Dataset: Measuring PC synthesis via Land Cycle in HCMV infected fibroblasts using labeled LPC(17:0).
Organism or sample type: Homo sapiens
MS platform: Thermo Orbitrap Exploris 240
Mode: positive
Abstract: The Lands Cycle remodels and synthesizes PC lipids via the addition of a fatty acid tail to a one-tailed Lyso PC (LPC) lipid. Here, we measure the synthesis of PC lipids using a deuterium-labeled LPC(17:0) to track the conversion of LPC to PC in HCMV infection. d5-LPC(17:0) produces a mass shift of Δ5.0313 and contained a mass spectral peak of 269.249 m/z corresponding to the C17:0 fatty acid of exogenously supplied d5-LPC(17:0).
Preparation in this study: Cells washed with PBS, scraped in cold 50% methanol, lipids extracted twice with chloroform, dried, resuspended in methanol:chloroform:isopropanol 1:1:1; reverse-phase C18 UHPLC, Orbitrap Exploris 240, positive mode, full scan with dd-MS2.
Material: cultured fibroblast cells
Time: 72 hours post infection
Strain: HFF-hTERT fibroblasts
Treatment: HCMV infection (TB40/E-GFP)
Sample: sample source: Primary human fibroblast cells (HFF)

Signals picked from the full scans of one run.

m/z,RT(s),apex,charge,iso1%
897.789,773,6.4e5,-,-
806.797,773,3.5e5,1,47
856.790,773,1.5e5,1,60
772.697,774,3.0e5,1,47
948.802,774,1.4e5,1,58
689.621,776,1.1e5,1,53
968.864,776,2.0e5,1,64
1056.888,776,1.7e5,1,43
1349.091,776,1.2e5,-,-
1002.939,777,5.3e5,1,67
806.773,777,4.5e5,1,61
285.298,777,4.1e5,-,-
727.636,777,2.5e5,1,58
862.822,777,1.6e5,1,53
1174.995,777,1.2e5,1,91
946.917,777,1.1e5,1,69
722.681,777,6.0e5,1,60
918.849,779,9.5e5,1,73
923.805,779,1.7e5,1,59
961.819,779,7.5e5,1,82
953.776,780,1.3e5,1,51
902.766,780,1.2e5,-,-
897.773,781,1.8e5,-,-
579.535,781,1.6e5,-,-
1415.224,782,8.3e5,1,94
1350.102,782,7.9e5,1,90
1026.942,782,6.7e5,1,57
1371.162,782,6.6e5,-,-
936.895,782,5.9e5,1,60
1395.162,782,5.5e5,1,100
983.882,782,5.0e5,-,-
1322.149,782,3.7e5,1,48
1389.206,782,3.5e5,1,71
1332.135,782,3.4e5,1,95
1427.224,782,3.2e5,1,77
1401.205,782,3.1e5,-,-
1360.165,782,3.1e5,-,-
1387.193,782,3.0e5,-,-
1403.223,782,2.9e5,1,78
998.910,782,2.9e5,1,66
963.826,782,2.6e5,-,-
1455.256,782,2.3e5,1,86
901.762,782,2.3e5,-,-
1479.253,782,1.8e5,1,84
672.604,782,1.6e5,-,-
1413.209,782,1.6e5,-,-
1150.994,782,1.3e5,-,-
937.861,782,1.3e5,-,-
1393.145,782,1.2e5,1,134
799.717,782,1.1e5,-,-
914.774,782,1.1e5,-,-
750.559,782,1.1e5,-,-
973.803,782,1.0e5,-,-
798.712,782,9.7e4,-,-
1477.229,782,9.6e4,-,-
794.775,784,1.2e5,1,64
715.636,784,1.1e5,-,-
944.864,784,5.1e5,1,53
710.681,784,1.8e5,1,44
994.955,784,1.6e5,-,-
1400.117,784,1.0e5,-,-
607.566,784,9.6e4,-,-
927.778,785,3.8e5,1,69
605.550,785,1.3e5,1,63
979.792,786,2.1e5,1,56
1151.998,786,1.1e5,-,-
748.697,786,9.1e5,1,55
962.911,786,6.9e5,1,72
832.791,786,5.1e5,1,72
753.652,786,2.5e5,1,66
1177.010,786,2.2e5,1,96
1796.664,786,1.7e5,-,-
1262.106,786,1.3e5,-,-
982.879,788,6.5e5,-,-
1066.974,788,2.6e5,1,59
818.775,788,1.0e5,-,-
1002.942,791,9.2e5,1,68
974.911,791,5.8e5,1,61
953.794,791,1.8e5,1,66
1377.122,791,1.1e5,-,-
975.836,791,9.7e4,-,-
1458.275,793,9.6e5,-,-
894.849,793,7.8e5,1,65
970.880,793,5.6e5,1,65
1397.176,793,5.5e5,1,79
774.713,793,4.3e5,1,59
979.945,793,3.0e5,1,37
858.806,793,2.9e5,1,56
1359.160,793,2.9e5,-,-
1054.974,793,2.6e5,1,69
1361.173,793,2.1e5,-,-
838.822,793,1.4e5,1,72
779.668,793,1.3e5,1,76
922.917,793,1.2e5,-,-
1402.130,793,1.1e5,-,-
703.637,794,2.4e5,1,48
782.775,794,2.4e5,1,51
698.682,796,1.5e5,1,55
1457.271,796,9.9e5,-,-
1028.958,796,6.4e5,1,70
1443.255,796,4.2e5,1,93
1000.927,796,3.2e5,1,73
1456.260,796,1.9e5,-,-
1153.010,796,1.9e5,1,88
1362.179,796,1.6e5,-,-
864.838,796,1.5e5,1,76
948.933,796,1.2e5,1,68
1376.117,796,1.2e5,-,-
963.835,797,8.5e5,1,72
369.352,797,8.3e5,1,29
920.865,797,5.5e5,1,67
766.744,797,1.3e5,1,60
979.809,797,1.0e5,1,81
729.652,798,8.2e5,1,52
1378.133,798,7.8e5,1,92
1372.166,798,5.4e5,-,-
834.829,798,5.0e5,1,64
1005.961,798,2.4e5,1,36
794.775,798,2.0e5,1,64
1054.798,798,1.4e5,2,96
1351.184,800,1.6e5,-,-
1380.145,801,6.3e5,1,67
1179.026,801,2.4e5,1,81
1030.972,801,2.0e5,-,-
946.880,803,4.5e5,1,63
750.713,804,6.3e5,1,57
1068.989,804,5.3e5,1,74
834.805,804,3.9e5,1,59
755.668,804,3.6e5,1,43
950.911,804,3.2e5,1,71
989.851,804,2.7e5,1,79
929.794,804,1.2e5,1,67
978.942,805,5.9e5,1,66
1459.284,806,1.0e6,1,81
1445.269,806,3.5e5,1,82
1423.194,806,2.4e5,1,95
1382.155,806,2.1e5,-,-
826.744,806,1.1e5,1,79
1400.196,807,3.7e5,-,-
1387.193,807,2.1e5,1,92
1483.287,807,1.2e5,-,-
972.896,808,5.0e5,1,79
1056.990,808,2.6e5,1,77
939.834,808,4.7e5,1,69
1004.958,808,3.2e5,1,67
976.927,808,1.9e5,1,66
977.852,808,1.2e5,1,88
1399.193,811,3.7e5,-,-
776.728,811,1.0e6,1,64
860.822,811,6.5e5,1,60
738.713,811,1.1e5,1,64
846.806,811,1.1e5,1,70
781.684,812,4.1e5,1,55
1155.025,814,1.2e5,1,89
965.851,815,8.2e5,1,60
1030.974,815,4.3e5,1,73
1002.942,815,2.2e5,1,60
981.825,815,9.5e4,1,65
998.911,815,1.3e5,1,68
1485.303,817,6.4e5,1,91
1484.291,817,1.1e5,-,-
1471.287,817,2.3e5,1,102
1181.041,817,2.0e5,1,86
1406.165,818,4.5e5,1,104
1409.182,818,3.2e5,-,-
991.866,820,3.1e5,1,80
1071.005,820,8.0e5,1,75
1487.315,820,5.7e5,1,77
1408.177,820,4.5e5,-,-
948.896,820,2.5e5,1,65
1379.215,820,1.5e5,-,-
1032.986,820,1.4e5,1,77
1028.958,820,9.6e4,1,85
810.806,821,1.9e5,1,56
922.856,821,1.5e5,1,72
731.668,822,1.4e5,1,47
726.713,822,1.1e5,1,57
862.860,822,3.5e5,1,63
1489.326,822,2.2e5,-,-
1410.187,823,1.5e5,-,-
1405.231,824,5.6e5,-,-
822.806,824,3.9e5,1,63
773.657,824,1.3e5,1,67
1492.377,824,1.1e5,1,108
1487.421,824,9.7e4,1,115
794.775,825,2.9e5,1,50
948.871,825,1.0e5,1,72
974.911,826,3.7e5,1,72
1059.004,826,1.9e5,1,68
1452.229,826,1.1e5,-,-
941.851,827,1.0e5,1,93
936.896,828,6.1e5,1,70
1020.989,828,4.2e5,1,75
1427.224,828,2.2e5,1,99
1474.306,828,1.9e5,-,-
1012.926,828,1.9e5,1,67
1453.238,828,1.8e5,1,73
1415.223,828,1.3e5,1,86
1451.226,828,1.3e5,-,-
1006.973,828,1.0e5,1,61
778.744,829,8.9e5,1,58
862.836,829,6.1e5,1,69
783.699,829,3.6e5,1,61
1157.041,829,1.1e5,1,74
848.822,830,1.2e5,1,77
1047.005,832,8.2e5,1,82
967.867,832,2.8e5,1,79
854.775,832,1.9e5,1,77
1032.989,832,1.9e5,1,76
938.867,832,1.7e5,1,55
1000.927,832,1.3e5,1,69
1004.958,832,1.0e5,1,64
1500.323,834,1.7e5,-,-
1183.056,834,1.2e5,1,100
1513.334,834,3.9e5,1,94
993.882,836,4.1e5,1,68
1059.005,836,2.4e5,1,90
771.699,836,2.2e5,1,54
1030.974,836,1.5e5,1,60
766.744,837,3.6e5,1,64
850.838,837,3.1e5,1,73
1434.195,837,3.1e5,1,104
1014.942,837,5.0e5,1,89
1099.036,837,2.9e5,1,70
1406.242,837,2.4e5,1,45
1499.319,837,1.5e5,-,-
804.760,837,1.0e5,1,54
1490.338,837,9.8e4,1,40
1019.898,838,9.6e4,1,74
1436.208,840,3.1e5,1,75
1501.331,840,1.4e5,1,79
976.927,842,1.7e5,1,77
1515.346,842,4.4e5,1,71
1061.018,842,1.0e5,-,-
1438.217,843,1.0e5,-,-
890.891,846,1.7e5,1,73
1002.942,846,1.5e5,1,76
1087.037,846,1.1e5,1,66
838.838,847,7.0e5,1,69
754.744,847,6.7e5,1,56
759.699,847,5.8e5,1,57
824.820,847,1.4e5,1,55
1543.482,849,1.7e5,1,122
1455.256,849,1.2e5,-,-
1548.439,849,1.1e5,1,124
850.838,850,6.6e5,1,65
964.926,850,5.8e5,1,62
822.806,850,4.0e5,1,67
1049.021,850,3.4e5,1,77
807.771,850,2.5e5,1,70
801.689,850,1.8e5,1,53
836.820,850,1.6e5,1,66
856.790,850,9.8e4,1,68
990.942,853,9.2e5,1,75
1075.036,853,5.2e5,1,86
995.898,854,1.7e5,1,90
1061.021,854,1.3e5,1,72
806.775,855,1.9e5,-,-
890.867,855,1.2e5,1,62
1021.914,856,1.4e5,1,82
1462.227,856,1.9e5,-,-
882.806,856,1.4e5,1,82
966.899,856,1.0e5,1,88
1016.958,857,6.1e5,1,70
1101.052,857,3.5e5,1,89
1541.365,859,2.9e5,1,107
1434.270,859,1.4e5,1,63
1456.259,859,1.4e5,-,-
1457.271,859,7.3e5,1,101
1042.974,859,2.3e5,1,66
1463.231,859,1.8e5,1,117
1127.068,859,1.6e5,1,74
1527.350,859,1.1e5,1,109
794.775,861,1.7e5,1,68
878.869,861,1.7e5,1,62
799.730,861,1.2e5,1,52
1569.396,867,1.8e5,-,-
1484.290,867,9.8e4,-,-
992.958,870,3.0e5,1,59
1281.052,870,1.9e5,1,68
1078.055,870,1.5e5,-,-
787.730,872,9.8e5,1,64
1485.303,872,4.5e5,1,93
852.853,872,3.7e5,1,61
824.822,872,2.3e5,1,55
1570.400,872,2.0e5,-,-
1077.052,872,1.8e5,-,-
1103.068,873,1.7e5,1,71
1490.258,873,1.0e5,1,113
813.746,873,5.2e5,1,64
878.869,873,1.8e5,1,61
850.838,873,1.3e5,1,63
835.805,873,1.1e5,1,60
892.884,874,8.7e5,1,69
1018.973,874,2.7e5,1,80
1044.989,877,2.5e5,1,71
1493.276,877,9.6e4,1,60
1487.314,878,4.6e5,1,93
1129.083,878,1.8e5,1,77
1572.414,878,1.7e5,-,-
834.806,878,1.2e5,-,-
918.900,878,1.2e5,-,-
1571.408,880,2.1e5,-,-
1489.323,880,1.7e5,1,42
1492.270,880,1.2e5,-,-
1071.005,880,1.1e5,1,105
1597.428,885,1.2e5,1,106
822.807,885,1.2e5,1,50
906.900,885,9.5e4,1,64
1513.334,890,2.1e5,1,103
760.585,892,3.2e5,-,-
873.774,892,1.9e5,-,-
680.481,892,1.8e5,-,-
647.522,892,1.5e5,-,-
983.883,892,1.4e5,-,-
764.639,892,1.3e5,-,-
565.567,892,1.3e5,-,-
894.755,892,1.1e5,1,65
879.819,892,1.0e5,-,-
903.741,892,1.0e5,1,41
1515.346,895,2.5e5,1,82
894.900,895,2.1e5,1,82
810.806,895,1.8e5,1,66
815.762,895,1.7e5,1,52
1599.440,895,1.0e5,1,85
369.352,896,2.2e5,1,32
1073.021,896,1.2e5,1,78
836.822,897,5.3e5,1,77
920.916,897,4.4e5,1,84
841.777,897,3.1e5,1,49
862.837,901,1.0e5,1,75
760.585,903,1.6e5,-,-
1542.369,905,1.3e5,-,-
1541.364,907,1.2e5,-,-
1543.376,907,1.2e5,1,72
1331.250,912,1.2e5,1,120
948.947,919,2.6e5,1,66
864.853,919,2.6e5,1,70
869.809,919,1.3e5,1,69
760.585,944,1.1e5,-,-
497.382,987,1.2e5,-,-
699.633,1002,4.1e5,-,-
381.167,1032,6.5e5,-,-
542.426,1032,1.3e5,-,-
700.635,1036,1.0e5,-,-
457.136,1056,1.1e5,-,-
428.176,1056,9.5e4,-,-
628.551,1059,3.7e5,-,-
562.410,1059,2.3e5,-,-
437.273,1059,2.2e5,-,-
550.353,1059,1.7e5,-,-
657.586,1059,1.6e5,-,-
488.301,1059,1.3e5,-,-
440.358,1059,1.0e5,-,-
358.201,1060,9.1e5,-,-
502.353,1060,3.6e5,1,36
479.320,1060,1.8e5,-,-
932.864,1060,9.6e4,-,-
484.155,1064,1.6e5,-,-
712.645,1069,1.2e5,-,-
448.269,1072,1.3e5,-,-
377.215,1072,2.2e5,-,-
464.264,1072,1.4e5,-,-
698.630,1073,9.1e5,-,-
671.602,1073,6.2e5,-,-
726.661,1073,5.4e5,1,45
754.692,1073,3.4e5,1,46
398.363,1073,2.2e5,1,33
982.879,1073,1.8e5,-,-
569.367,1073,1.6e5,-,-
629.555,1073,1.6e5,-,-
685.616,1073,9.8e4,1,20
783.727,1073,9.8e4,-,-
436.269,1074,8.2e5,-,-
610.410,1074,1.2e5,-,-
478.316,1079,5.4e5,-,-
484.269,1079,5.0e5,-,-
442.295,1079,1.6e5,-,-
616.542,1080,1.2e5,-,-
274.274,1080,1.1e5,-,-
376.212,1083,8.9e5,-,-
427.173,1083,3.4e5,-,-
442.228,1083,3.0e5,-,-
643.570,1088,6.5e5,-,-
478.389,1088,5.5e5,-,-
418.259,1088,4.8e5,-,-
520.363,1088,4.6e5,-,-
359.205,1088,2.5e5,-,-
450.358,1088,2.4e5,-,-
526.316,1088,1.8e5,-,-
548.358,1088,9.7e4,-,-
395.226,1091,2.7e5,-,-
490.228,1093,2.1e5,-,-
209.117,1096,4.2e5,-,-
656.583,1096,3.2e5,-,-
764.574,1096,2.2e5,-,-
782.723,1096,1.7e5,-,-
453.225,1114,1.8e5,-,-
600.520,1115,3.4e5,-,-
460.306,1115,2.7e5,-,-
